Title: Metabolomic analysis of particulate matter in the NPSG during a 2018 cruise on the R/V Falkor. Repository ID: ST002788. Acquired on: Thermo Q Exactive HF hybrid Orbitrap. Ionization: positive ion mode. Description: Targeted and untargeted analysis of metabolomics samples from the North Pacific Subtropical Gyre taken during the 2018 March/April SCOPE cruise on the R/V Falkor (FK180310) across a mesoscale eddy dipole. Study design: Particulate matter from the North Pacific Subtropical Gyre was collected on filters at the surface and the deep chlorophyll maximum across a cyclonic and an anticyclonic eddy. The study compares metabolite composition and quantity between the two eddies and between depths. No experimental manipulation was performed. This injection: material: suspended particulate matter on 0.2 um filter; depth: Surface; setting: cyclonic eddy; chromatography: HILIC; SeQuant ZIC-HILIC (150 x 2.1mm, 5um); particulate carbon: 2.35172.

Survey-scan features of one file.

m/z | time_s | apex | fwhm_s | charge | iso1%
422.275 | 194 | 4.6e4 | 6 | - | -
243.159 | 195 | 6.6e4 | 70 | - | -
358.222 | 195 | 5.3e4 | 8 | - | -
192.102 | 195 | 4.9e4 | 5 | - | -
97.102 | 196 | 5.0e4 | 24 | - | -
115.123 | 196 | 4.5e4 | 10 | - | -
359.168 | 197 | 4.9e4 | 9 | - | -
359.206 | 198 | 4.7e4 | 11 | - | -
427.231 | 198 | 4.6e4 | 6 | - | -
232.154 | 199 | 2.2e5 | 40 | - | -
244.191 | 199 | 5.3e4 | 63 | - | -
367.173 | 199 | 5.0e4 | 42 | - | -
118.123 | 199 | 5.0e4 | 12 | - | -
273.095 | 200 | 2.1e5 | 73 | - | -
161.005 | 200 | 6.8e4 | 5 | - | -
205.122 | 200 | 5.5e4 | 22 | - | -
149.082 | 200 | 4.7e4 | 20 | - | -
125.060 | 201 | 2.7e5 | 289 | - | -
194.067 | 201 | 1.2e5 | 17 | - | -
150.085 | 201 | 1.1e5 | 16 | - | -
196.091 | 201 | 9.2e4 | 19 | - | -
336.326 | 201 | 8.5e4 | 165 | - | -
141.055 | 201 | 7.7e4 | 237 | - | -
167.118 | 201 | 6.6e4 | 24 | - | -
110.105 | 201 | 6.2e4 | 32 | - | -
212.136 | 201 | 5.8e4 | 35 | - | -
313.143 | 201 | 5.0e4 | 10 | - | -
323.147 | 201 | 5.0e4 | 6 | - | -
315.301 | 203 | 6.2e4 | 8 | - | -
434.275 | 203 | 5.0e4 | 33 | - | -
230.175 | 203 | 4.6e4 | 14 | - | -
151.112 | 204 | 1.8e5 | 291 | - | -
279.158 | 204 | 6.6e4 | 31 | - | -
259.154 | 204 | 6.0e4 | 14 | - | -
338.181 | 204 | 5.7e4 | 16 | - | -
246.054 | 204 | 5.4e4 | 5 | - | -
291.144 | 204 | 4.6e4 | 11 | - | -
277.199 | 204 | 4.3e4 | 8 | - | -
117.102 | 204 | 5.2e4 | 15 | - | -
106.065 | 205 | 5.3e4 | 13 | - | -
381.231 | 205 | 4.6e4 | 6 | - | -
165.127 | 206 | 9.1e4 | 252 | - | -
188.092 | 206 | 5.6e4 | 37 | - | -
126.092 | 206 | 5.3e4 | 13 | - | -
97.040 | 206 | 4.7e4 | 10 | - | -
214.107 | 207 | 5.1e4 | 37 | - | -
235.132 | 207 | 5.0e4 | 12 | - | -
388.233 | 207 | 5.0e4 | 15 | - | -
85.077 | 208 | 9.3e4 | 11 | - | -
103.087 | 208 | 7.4e4 | 13 | - | -
420.223 | 208 | 5.6e4 | 8 | - | -
117.091 | 209 | 4.8e4 | 21 | - | -
146.081 | 210 | 1.5e5 | 254 | - | -
164.101 | 210 | 1.2e5 | 18 | - | -
156.102 | 210 | 1.2e5 | 282 | - | -
224.128 | 210 | 8.1e4 | 296 | - | -
247.167 | 210 | 6.1e4 | 86 | - | -
318.227 | 210 | 5.2e4 | 20 | - | -
167.118 | 210 | 4.8e4 | 6 | - | -
269.101 | 211 | 1.2e5 | 24 | - | -
226.107 | 211 | 6.3e4 | 82 | - | -
173.081 | 211 | 6.2e4 | 84 | - | -
345.190 | 211 | 5.9e4 | 17 | - | -
157.122 | 211 | 5.0e4 | 7 | - | -
232.191 | 211 | 5.0e4 | 11 | - | -
273.088 | 214 | 7.0e4 | 15 | - | -
309.168 | 214 | 5.4e4 | 25 | - | -
198.113 | 214 | 5.3e4 | 26 | - | -
123.007 | 214 | 4.9e4 | 14 | - | -
397.184 | 215 | 5.6e4 | 14 | - | -
179.143 | 216 | 8.2e4 | 255 | - | -
260.161 | 216 | 6.2e4 | 4 | - | -
319.195 | 216 | 5.3e4 | 20 | - | -
205.122 | 216 | 5.0e4 | 16 | - | -
359.168 | 216 | 4.8e4 | 8 | - | -
359.206 | 216 | 4.7e4 | 15 | - | -
225.207 | 217 | 8.8e4 | 82 | - | -
83.086 | 217 | 5.6e4 | 74 | - | -
343.211 | 218 | 6.1e4 | 55 | - | -
167.118 | 218 | 5.4e4 | 5 | - | -
244.118 | 218 | 4.8e4 | 8 | - | -
258.170 | 218 | 4.5e4 | 14 | - | -
244.191 | 219 | 5.8e4 | 17 | - | -
284.149 | 219 | 5.0e4 | 18 | - | -
157.170 | 219 | 4.4e4 | 7 | - | -
420.223 | 219 | 4.4e4 | 5 | - | -
137.107 | 221 | 4.4e4 | 9 | - | -
142.123 | 222 | 4.9e4 | 11 | - | -
251.164 | 223 | 9.3e4 | 288 | - | -
227.212 | 223 | 8.8e4 | 257 | - | -
149.060 | 223 | 6.7e4 | 51 | - | -
357.190 | 224 | 7.7e4 | 285 | - | -
218.103 | 224 | 5.9e4 | 70 | - | -
258.170 | 224 | 5.9e4 | 24 | - | -
82.538 | 224 | 5.0e4 | 7 | - | -
214.108 | 224 | 4.8e4 | 14 | - | -
110.069 | 224 | 4.5e4 | 10 | - | -
193.122 | 225 | 2.6e5 | 257 | - | -
141.114 | 225 | 1.1e5 | 16 | - | -
396.223 | 225 | 6.7e4 | 44 | - | -
